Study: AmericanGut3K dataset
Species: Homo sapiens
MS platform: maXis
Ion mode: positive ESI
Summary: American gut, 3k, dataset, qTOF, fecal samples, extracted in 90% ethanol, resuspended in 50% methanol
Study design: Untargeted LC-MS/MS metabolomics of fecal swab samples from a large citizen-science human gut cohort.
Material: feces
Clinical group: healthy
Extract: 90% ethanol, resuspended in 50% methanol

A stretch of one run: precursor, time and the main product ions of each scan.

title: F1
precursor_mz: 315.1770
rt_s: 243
mzs: [315.1753, 207.0350, 128.0720, 271.1406, 212.2023, 160.0599, 257.1219, 81.0320, 227.1124, 159.1200, 194.0972, 255.1446, 158.8690, 253.1404, 154.0656, 273.0780, 112.9910, 289.1468, 298.2025, 172.1293, 193.1115, 253.0269]
intensities: [100, 14, 13, 13, 12, 11, 10, 8, 8, 7, 7, 7, 7, 6, 6, 6, 5, 5, 5, 5, 4, 4]

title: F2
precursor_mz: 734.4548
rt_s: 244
mzs: [734.4604, 215.1257, 303.1757, 259.1527, 216.1272, 347.2101, 717.4321, 89.0578, 731.4059, 133.0877, 125.0940, 133.0188, 171.0997, 183.1186, 651.8491, 391.2353, 636.3168, 294.9744, 488.2108, 588.2556, 732.3444, 198.0678, 636.3821, 340.1749, 279.0095, 282.0761, 318.0948, 327.2028]
intensities: [100, 80, 21, 20, 15, 13, 11, 11, 11, 11, 9, 8, 7, 7, 7, 7, 7, 6, 6, 6, 6, 6, 6, 6, 6, 6, 6, 6]

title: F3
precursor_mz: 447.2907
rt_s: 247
mzs: [447.2936, 428.3154, 445.2755, 193.0495, 429.3144, 151.0397, 195.1427, 137.0657, 175.1139, 273.1647, 245.1780, 317.7032, 390.7849, 199.1254, 91.0538, 378.0450, 308.7263, 133.0847, 155.1090, 254.1441, 427.7486, 128.1032, 272.2116, 150.9322, 405.2277, 427.2123, 445.1938, 188.0959]
intensities: [100, 8, 5, 4, 3, 2, 2, 2, 2, 2, 2, 2, 2, 2, 2, 2, 2, 2, 2, 2, 1, 1, 1, 1, 1, 1, 1, 1]

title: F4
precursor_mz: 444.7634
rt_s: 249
mzs: [425.3136, 428.3141, 177.1098, 426.3169, 175.1298, 124.0806, 442.3231, 428.7757, 389.0018, 429.3055, 427.7418, 155.0730, 345.1506, 416.2680, 385.0931, 404.0746, 397.1080, 232.1288, 216.1332, 325.1661, 427.2467, 428.2325, 441.7950, 309.2204, 144.0779, 303.1130, 203.1406, 205.0170]
intensities: [100, 85, 70, 66, 58, 50, 39, 35, 34, 34, 33, 32, 31, 30, 28, 28, 27, 26, 25, 24, 24, 24, 24, 23, 23, 23, 22, 21]

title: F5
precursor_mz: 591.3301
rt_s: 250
mzs: [591.3361, 133.0842, 89.0583, 177.1108, 466.2341, 124.0793, 221.1375, 299.1407, 155.1024, 199.1284, 265.1649, 102.0668, 146.0901, 212.1296, 276.1610, 190.1135, 168.1073, 254.1417, 117.0881, 257.1712, 113.0584, 149.0839, 202.1149, 87.0423, 587.7736, 200.1265, 441.0162, 588.3560]
intensities: [100, 42, 27, 26, 21, 13, 12, 8, 8, 7, 6, 6, 6, 6, 6, 5, 5, 5, 5, 4, 4, 4, 4, 4, 4, 4, 4, 4]

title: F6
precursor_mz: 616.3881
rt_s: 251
mzs: [229.1412, 177.1100, 616.3962, 413.9752, 331.9547, 133.0859, 247.9293, 540.0026, 246.9212, 269.9344, 89.0579, 206.9704, 393.9686, 245.9456, 274.9312, 166.0849, 609.8394, 558.0226, 243.9400, 475.9948, 352.9416, 411.9938, 608.3622, 165.0906, 124.0846, 212.9149, 204.9741, 288.9263]
intensities: [100, 98, 64, 51, 49, 46, 46, 43, 38, 38, 37, 36, 35, 32, 27, 27, 26, 26, 24, 24, 23, 23, 21, 20, 20, 20, 20, 20]

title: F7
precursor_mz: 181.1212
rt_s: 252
mzs: [181.1179, 97.9685, 83.0873, 135.1129, 139.0669, 98.1037, 95.0880, 107.0836, 105.0305, 163.1115, 145.0975, 144.9620]
intensities: [100, 12, 11, 10, 9, 8, 8, 8, 7, 7, 6, 5]

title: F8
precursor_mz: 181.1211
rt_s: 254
mzs: [181.1204, 161.9822, 123.0806, 176.0578, 97.9703, 139.0735, 163.0916, 135.1154]
intensities: [100, 10, 10, 6, 5, 5, 5, 5]

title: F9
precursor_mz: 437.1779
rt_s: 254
mzs: [437.1818, 377.1583, 299.1541, 435.2630, 175.1264, 379.0099, 89.0625, 421.2645, 206.1980, 427.9424, 429.8280, 153.1272, 249.0779, 330.0863, 339.1907, 419.2805, 434.9915, 142.0770, 414.9791, 273.2128, 313.9746, 384.0712, 308.1506, 353.1215, 315.1077, 355.1735, 225.9697, 369.9986]
intensities: [100, 18, 8, 6, 6, 6, 6, 6, 6, 6, 6, 5, 5, 5, 5, 5, 5, 5, 5, 5, 5, 5, 4, 4, 4, 4, 4, 4]

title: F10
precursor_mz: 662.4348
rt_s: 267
mzs: [143.1050, 662.4373, 660.8804, 89.0594, 659.1891, 125.0851, 144.1082, 646.3972, 474.7811, 659.2788, 434.9451, 625.2645, 164.1062, 238.0865, 385.1016, 650.3934, 133.0899, 614.3486, 238.1872, 587.2660, 613.1595, 652.5102, 299.0623, 169.1185, 301.1719, 347.1853, 351.2569, 246.8508]
intensities: [100, 57, 15, 11, 8, 8, 8, 7, 7, 7, 6, 6, 6, 6, 6, 5, 5, 5, 5, 5, 5, 5, 5, 5, 5, 5, 5, 5]

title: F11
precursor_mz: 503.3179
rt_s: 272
mzs: [503.3214, 89.0579, 177.0867, 501.3835, 155.0996, 191.1482, 157.1060, 279.1444, 254.1431, 309.1240, 407.2776, 183.1374, 265.1093, 143.0867, 203.0668, 453.2596, 240.1375, 163.1081, 457.2296, 353.0207, 198.1093, 385.1246, 456.2760, 469.3149, 169.1453, 331.0299, 350.1878, 355.6932]
intensities: [100, 19, 13, 12, 11, 11, 11, 10, 10, 10, 10, 10, 9, 8, 8, 8, 7, 7, 7, 7, 6, 6, 6, 6, 6, 6, 6, 6]

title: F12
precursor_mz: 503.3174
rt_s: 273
mzs: [503.3175, 501.1852, 89.0567, 161.1359, 117.0893, 221.1445, 131.0858, 444.0454, 501.7366, 192.9623, 285.8531, 101.0164, 417.1153, 500.2241, 211.0095, 239.1808, 119.0839, 463.0771, 99.9855, 265.1339, 293.1728, 402.2032, 408.8596, 199.1476, 441.2003, 464.2993, 207.1323, 155.0833]
intensities: [100, 19, 16, 12, 12, 12, 11, 11, 11, 10, 10, 10, 10, 10, 9, 9, 9, 9, 9, 9, 9, 9, 9, 8, 8, 8, 8, 8]

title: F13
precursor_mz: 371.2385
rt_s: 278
mzs: [371.2403, 369.1874, 237.1460, 369.2299, 177.1271, 337.3907, 337.9801, 193.1539, 303.1557, 85.0495, 123.1190, 243.9356, 275.1913, 277.9763, 121.0967, 369.2758, 185.9473, 212.0248, 255.0438, 309.1647, 329.2003, 267.9311, 159.0244, 326.1843, 194.1543, 365.2557]
intensities: [100, 21, 18, 18, 12, 7, 6, 6, 6, 6, 5, 5, 5, 5, 5, 5, 5, 5, 5, 4, 4, 4, 4, 4, 3, 3]

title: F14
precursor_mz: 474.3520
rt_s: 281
mzs: [474.3571, 414.3362, 273.2230, 415.3374, 161.1272, 274.2231, 385.3084, 255.2066, 386.3180, 173.1264, 147.1157, 396.3259, 149.0923, 387.3121, 357.2597, 163.1125, 109.0992, 297.1302, 365.1125, 118.0827, 216.1726, 201.1643, 284.8209, 457.2513, 178.1532, 395.2246, 148.1215, 203.1769]
intensities: [100, 60, 46, 42, 19, 17, 17, 15, 14, 14, 13, 12, 8, 8, 7, 6, 6, 6, 6, 6, 6, 5, 5, 5, 5, 5, 5, 5]

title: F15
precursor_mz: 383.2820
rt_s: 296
mzs: [171.1373, 172.1411, 365.2484]
intensities: [100, 14, 10]

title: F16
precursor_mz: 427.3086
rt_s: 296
mzs: [171.1367, 172.1407, 409.2788]
intensities: [100, 13, 11]

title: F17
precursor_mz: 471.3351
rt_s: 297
mzs: [171.1368, 453.3068, 172.1397, 454.3069, 471.3368]
intensities: [100, 21, 12, 5, 4]

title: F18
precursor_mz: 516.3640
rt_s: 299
mzs: [171.1366, 514.3574, 497.3318, 172.1399, 498.3344, 133.0841]
intensities: [100, 26, 23, 10, 5, 4]

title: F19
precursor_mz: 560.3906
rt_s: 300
mzs: [171.1367, 558.3849, 541.3583, 172.1401, 133.0845, 542.3607, 89.0585]
intensities: [100, 42, 20, 10, 5, 5, 4]

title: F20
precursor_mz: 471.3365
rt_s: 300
mzs: [171.1367, 453.3046, 172.1401, 454.3099, 471.3391]
intensities: [100, 16, 11, 5, 4]

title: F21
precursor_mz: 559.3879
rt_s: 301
mzs: [171.1367, 541.3583, 559.3883, 172.1402, 542.3621, 89.0587, 133.0847]
intensities: [100, 28, 18, 10, 8, 5, 4]

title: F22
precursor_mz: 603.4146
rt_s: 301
mzs: [171.1366, 603.4133, 585.3847, 172.1390, 133.0842, 89.0586, 586.3862]
intensities: [100, 17, 16, 9, 6, 6, 5]

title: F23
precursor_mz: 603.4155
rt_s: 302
mzs: [171.1367, 585.3844, 603.4139, 172.1398, 89.0582, 586.3868, 133.0850]
intensities: [100, 16, 15, 11, 6, 6, 5]

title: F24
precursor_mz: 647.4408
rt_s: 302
mzs: [171.1365, 647.4406, 629.4099, 172.1403, 630.4114, 133.0846, 89.0581, 177.1113]
intensities: [100, 34, 21, 9, 8, 8, 6, 4]

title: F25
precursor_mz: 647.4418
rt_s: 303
mzs: [171.1368, 647.4407, 629.4112, 172.1403, 133.0851, 630.4140, 89.0581, 177.1107]
intensities: [100, 23, 15, 11, 7, 7, 5, 4]

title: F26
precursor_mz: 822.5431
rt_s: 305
mzs: [171.1368, 822.5473, 172.1392, 133.0870, 805.5244, 89.0580]
intensities: [100, 66, 16, 6, 5, 5]

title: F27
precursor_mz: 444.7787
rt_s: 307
mzs: [171.1364, 127.1106, 89.0580, 133.0977, 187.1534, 429.1169, 172.1411, 385.0829, 123.0771, 85.9657, 436.7681, 443.2200, 322.1495, 233.0791, 117.0927, 127.0776, 205.1530, 303.2167, 441.1167, 333.1892, 122.1075, 152.0593, 171.0946, 205.1730, 231.1140, 278.1769, 147.1177, 264.0058]
intensities: [100, 11, 10, 10, 9, 9, 8, 8, 7, 7, 7, 7, 6, 6, 6, 6, 6, 5, 5, 5, 5, 5, 5, 5, 5, 5, 5, 5]

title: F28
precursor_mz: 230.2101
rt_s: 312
mzs: [230.2081, 202.2143, 212.1980, 213.2402, 211.1353, 175.1420, 185.1326, 113.0557, 203.2139, 215.0835, 185.2039]
intensities: [100, 36, 19, 8, 6, 6, 5, 4, 4, 4, 4]

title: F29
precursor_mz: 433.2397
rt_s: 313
mzs: [119.0841, 415.2116, 135.0793, 416.2148, 281.1387, 107.0847, 120.0871, 147.0639, 136.0844, 282.1419, 430.1314]
intensities: [100, 40, 38, 13, 12, 9, 8, 7, 6, 5, 4]

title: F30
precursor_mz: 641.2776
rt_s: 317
mzs: [641.2755, 639.2952, 199.1477, 521.2432, 582.2630, 581.2511, 401.2003, 323.2534, 259.1708, 357.1402, 129.0673, 133.0844, 255.1977, 211.0933, 637.4216, 579.2811, 561.2734, 402.1888, 89.0544, 107.0842, 159.0755, 375.1573, 463.3136, 469.1482, 87.0427, 224.1259, 243.1041, 415.2513]
intensities: [100, 30, 20, 16, 14, 13, 11, 10, 7, 6, 6, 6, 6, 6, 5, 5, 5, 4, 4, 4, 4, 4, 4, 4, 4, 4, 4, 4]

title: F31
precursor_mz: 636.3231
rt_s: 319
mzs: [199.1476, 559.2720, 259.1666, 319.1888, 560.2789, 499.2490, 519.2563, 257.1873, 579.2596, 557.2878, 145.0993, 133.0838, 157.1017, 499.2967, 95.0825, 399.2220, 129.0732, 171.1123, 497.2701, 317.1967, 634.3963, 159.1113, 239.1743, 459.2260, 621.4188, 184.1195, 450.1977, 318.2215]
intensities: [100, 62, 53, 33, 32, 29, 27, 21, 21, 20, 19, 18, 17, 17, 17, 16, 15, 15, 15, 15, 15, 13, 13, 13, 12, 12, 11, 11]

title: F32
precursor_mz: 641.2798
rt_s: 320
mzs: [641.2825, 639.2980, 581.2595, 199.1459, 461.2188, 579.2801, 521.2418, 323.2555, 200.1504, 638.4318, 519.2531, 582.2615, 259.1699, 80.0538, 345.2146, 580.2764, 327.1871, 520.2656, 131.0835, 171.1090, 579.3193, 603.4206, 402.1939, 350.2437, 145.1014, 231.9404]
intensities: [100, 95, 28, 15, 13, 13, 12, 9, 8, 8, 8, 8, 7, 7, 7, 6, 6, 6, 6, 5, 5, 5, 5, 4, 4, 4]

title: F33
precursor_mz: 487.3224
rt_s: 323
mzs: [487.3230, 293.2084, 485.3166, 175.1497, 247.1658, 444.1490, 443.1875, 95.0928, 413.2528, 231.1773, 421.1452, 383.1635, 128.0647, 186.0077, 291.1877, 383.0908, 365.2436, 366.7347, 233.1956, 122.0681, 137.0610, 401.1576, 298.9486, 443.3570, 282.2803, 199.1461, 308.1907, 413.2143]
intensities: [100, 30, 26, 25, 24, 18, 17, 16, 16, 15, 15, 13, 11, 11, 11, 10, 10, 10, 9, 9, 9, 9, 8, 8, 8, 8, 8, 8]

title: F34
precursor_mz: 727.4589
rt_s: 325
mzs: [415.2826, 416.2869, 725.3421, 413.2759, 433.3006, 723.3178, 417.2841, 358.2821, 177.1054, 721.2853, 357.1536, 666.3143, 119.0821, 358.2552, 485.2424]
intensities: [100, 21, 17, 12, 8, 7, 6, 5, 5, 5, 4, 4, 4, 4, 4]

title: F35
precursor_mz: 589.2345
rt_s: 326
mzs: [589.2339, 333.2094, 213.0724, 321.2410, 185.0741, 165.0728, 393.2291, 513.2662, 171.1426, 324.1364, 292.1138, 577.3813, 186.0833, 323.1277, 305.1019, 495.8046, 310.1317, 376.1686, 453.2477, 95.0847, 390.2053, 203.1248, 268.9965, 278.1205, 558.0093, 287.2116, 495.6606, 154.9716]
intensities: [100, 12, 12, 11, 11, 10, 10, 10, 10, 8, 8, 8, 8, 8, 7, 7, 7, 7, 7, 7, 7, 7, 7, 7, 7, 6, 6, 6]

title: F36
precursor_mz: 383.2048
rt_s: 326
mzs: [383.2013, 289.1812, 123.0798, 185.1149, 361.3777, 119.0858, 261.2152, 103.0781, 242.0133, 323.1891, 86.0941, 152.0804, 285.8897, 97.1008, 175.1406, 345.2034, 229.1978, 353.1368, 340.1296]
intensities: [100, 12, 9, 9, 9, 8, 8, 8, 8, 8, 7, 7, 7, 6, 6, 6, 6, 5, 4]

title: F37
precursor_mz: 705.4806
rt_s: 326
mzs: [357.2782, 358.2776, 225.1618, 373.2761, 405.1602, 337.2553, 275.2010, 375.2860, 645.3487, 702.4117, 346.2120, 149.1327, 195.1357, 221.1518, 355.2639, 369.1469, 161.1311, 387.1444, 629.5273, 147.1139, 189.1653, 447.2311, 505.3237, 285.1852, 161.1032, 296.1658, 372.1679, 374.1419]
intensities: [100, 27, 24, 21, 13, 11, 11, 10, 9, 8, 8, 8, 7, 7, 7, 6, 6, 6, 6, 5, 5, 5, 5, 5, 5, 5, 5, 5]

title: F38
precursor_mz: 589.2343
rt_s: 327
mzs: [589.2366, 133.0840, 322.0914, 371.2422, 231.1409, 118.0881, 178.1163, 586.4295, 277.8828, 482.2813, 473.2036, 283.1807, 476.2914, 586.3203, 213.0711, 278.1378, 290.1390, 454.2159, 457.9323, 270.1443, 296.1898, 333.2031, 449.2466, 87.0419, 213.1607, 165.0708, 275.1999, 277.0923]
intensities: [100, 13, 12, 12, 11, 11, 11, 11, 10, 10, 10, 10, 9, 9, 9, 9, 9, 9, 9, 9, 9, 9, 8, 8, 8, 8, 8, 8]

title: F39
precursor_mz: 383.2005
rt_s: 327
mzs: [383.2020, 185.1160, 107.0821, 86.0664, 155.0664, 323.1833, 158.1144, 183.1102, 263.1635, 85.0668, 176.0810, 243.1386, 381.2151, 324.1827, 175.1258]
intensities: [100, 14, 10, 10, 10, 9, 8, 8, 8, 8, 6, 6, 6, 6, 5]

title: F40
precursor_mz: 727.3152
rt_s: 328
mzs: [727.3167, 725.3362, 667.2910, 225.1662, 665.3120, 415.2807, 416.2860, 545.2612, 605.2901, 337.1041, 607.2814, 357.1531, 286.1865, 416.2588, 212.1395, 285.1827, 589.4254, 327.1899, 413.2614, 668.2889, 140.1771, 183.1149, 237.1733, 247.1762, 321.2035, 199.1625, 475.2957, 511.1567]
intensities: [100, 52, 31, 15, 13, 12, 10, 9, 7, 7, 7, 7, 6, 6, 6, 6, 6, 6, 6, 6, 6, 6, 5, 5, 5, 5, 5, 5]

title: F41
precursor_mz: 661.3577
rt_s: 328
mzs: [335.1620, 349.1799, 336.1683, 415.2321, 353.1724, 227.1769, 177.1165, 584.3360, 284.1469, 307.1818, 79.0516, 213.1240, 336.7235, 341.1920, 633.8274, 121.0625, 659.0197, 215.1835, 265.1371, 157.0975, 345.2066, 350.1727, 499.2277, 654.4034, 641.4227, 215.1137, 482.5608, 500.2337]
intensities: [100, 58, 27, 24, 17, 14, 13, 13, 13, 11, 10, 10, 10, 10, 10, 10, 10, 9, 9, 9, 9, 9, 9, 9, 9, 8, 8, 8]

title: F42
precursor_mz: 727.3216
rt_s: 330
mzs: [727.3221, 725.3346, 667.2955, 665.3195, 225.1595, 605.3007, 129.0679, 367.1904, 607.2844, 89.0618, 723.4175, 119.0802, 171.1303, 546.2703, 698.7271, 371.1732, 668.3133, 285.1863, 321.0699, 501.4515, 145.0927, 381.2040, 487.2671, 545.2751, 547.2434, 693.4792, 485.2574, 588.3025]
intensities: [100, 67, 24, 23, 18, 16, 9, 8, 8, 8, 8, 8, 7, 7, 7, 7, 7, 7, 7, 6, 6, 6, 6, 6, 6, 6, 6, 6]

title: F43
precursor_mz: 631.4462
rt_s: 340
mzs: [199.1680, 631.4471, 200.1719, 613.4160, 89.0587, 133.0845]
intensities: [100, 18, 13, 13, 6, 5]

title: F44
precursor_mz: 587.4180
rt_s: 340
mzs: [199.1681, 587.4192, 200.1713, 569.3904, 133.0849, 89.0583]
intensities: [100, 13, 13, 12, 6, 5]

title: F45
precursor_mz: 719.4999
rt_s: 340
mzs: [199.1678, 719.5001, 701.4700, 89.0588, 200.1710, 133.0842, 177.1118]
intensities: [100, 23, 9, 9, 8, 8, 4]

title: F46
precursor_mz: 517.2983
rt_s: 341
mzs: [517.2985, 184.0707, 439.2692, 363.1565, 201.1716, 199.1672, 133.0987, 145.0994, 104.1038, 187.1476, 468.3025, 335.2134, 454.1731, 124.9955, 109.1019, 139.0752, 501.3516, 87.0415, 317.7058, 476.8407, 121.1025, 431.1542, 357.8518, 488.2441, 112.1155, 161.1269, 187.0899, 203.1812]
intensities: [100, 5, 5, 4, 3, 2, 2, 2, 2, 2, 2, 2, 2, 2, 2, 1, 1, 1, 1, 1, 1, 1, 1, 1, 1, 1, 1, 1]

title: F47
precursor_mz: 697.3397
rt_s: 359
mzs: [697.3445, 695.3588, 694.4456, 635.3373, 637.3201, 458.2664, 177.1127, 693.4305, 397.2363, 515.2876, 575.3298, 457.2526, 271.2043, 516.2952, 695.4530, 89.0580, 577.2932, 695.2839, 576.3502, 605.4254, 161.1302, 455.2743, 639.3779, 455.2354, 537.2933, 694.3619, 171.1200, 229.1909]
intensities: [100, 67, 18, 16, 14, 13, 13, 11, 10, 10, 9, 9, 8, 8, 8, 8, 8, 7, 7, 7, 7, 6, 6, 6, 6, 6, 5, 5]

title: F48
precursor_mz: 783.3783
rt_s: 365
mzs: [783.3821, 781.4003, 723.3617, 721.3766, 663.3270, 779.3803, 780.3846, 779.5026, 781.5136, 780.4383, 483.2737, 661.3394, 780.4912, 119.0843, 173.1253, 543.2951, 89.0581, 185.1211, 177.1055, 341.2556, 160.0623, 702.3802, 403.1941, 432.1994, 762.5049, 601.3313, 719.3611, 581.3549]
intensities: [100, 68, 28, 24, 17, 15, 14, 14, 13, 13, 11, 10, 8, 7, 7, 7, 7, 7, 7, 7, 6, 6, 6, 6, 6, 6, 6, 6]

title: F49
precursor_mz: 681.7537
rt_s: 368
mzs: [681.7505, 680.0946, 133.0843, 89.0575, 177.1119, 679.4542, 221.1347, 678.7734, 199.1264, 85.1003, 165.0885, 675.0945, 175.0923, 124.0799, 678.4441, 674.7507, 247.2061, 676.0770, 451.2252, 254.1370, 147.0805, 495.2491, 144.0749, 678.9473, 674.4139, 134.0881, 265.1625, 188.1013]
intensities: [100, 77, 69, 55, 53, 36, 28, 19, 19, 19, 18, 18, 16, 16, 16, 15, 15, 15, 14, 14, 13, 13, 13, 12, 12, 12, 12, 11]

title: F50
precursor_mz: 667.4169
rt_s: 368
mzs: [667.4107, 89.0580, 133.0846, 665.7570, 177.1116, 665.4193, 232.1327, 175.0947, 333.2125, 291.2316, 247.2028, 407.1993, 664.1048, 144.0772, 661.7382, 254.1362, 659.7468, 660.0922, 276.1590, 451.2242, 85.0988, 146.0938, 117.0892, 243.1518, 124.0805, 664.4490, 662.0665, 87.0438]
intensities: [100, 82, 78, 60, 52, 46, 24, 22, 22, 21, 19, 19, 18, 18, 17, 17, 17, 17, 15, 15, 15, 15, 15, 14, 14, 14, 14, 13]

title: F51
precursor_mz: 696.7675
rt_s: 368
mzs: [89.0584, 637.3217, 694.7720, 695.1102, 696.7592, 577.2966, 133.0845, 457.2550, 177.1102, 517.2795, 689.4347, 117.0902, 638.3146, 291.2303, 397.2365, 635.3428, 146.0926, 254.1439, 315.2293, 171.1171, 375.2612, 693.7945, 694.4225, 575.3145, 221.1369, 121.0629, 255.2089, 636.3505]
intensities: [100, 96, 70, 66, 56, 54, 48, 44, 40, 27, 26, 23, 23, 22, 22, 22, 20, 20, 20, 18, 17, 16, 15, 15, 15, 15, 15, 15]
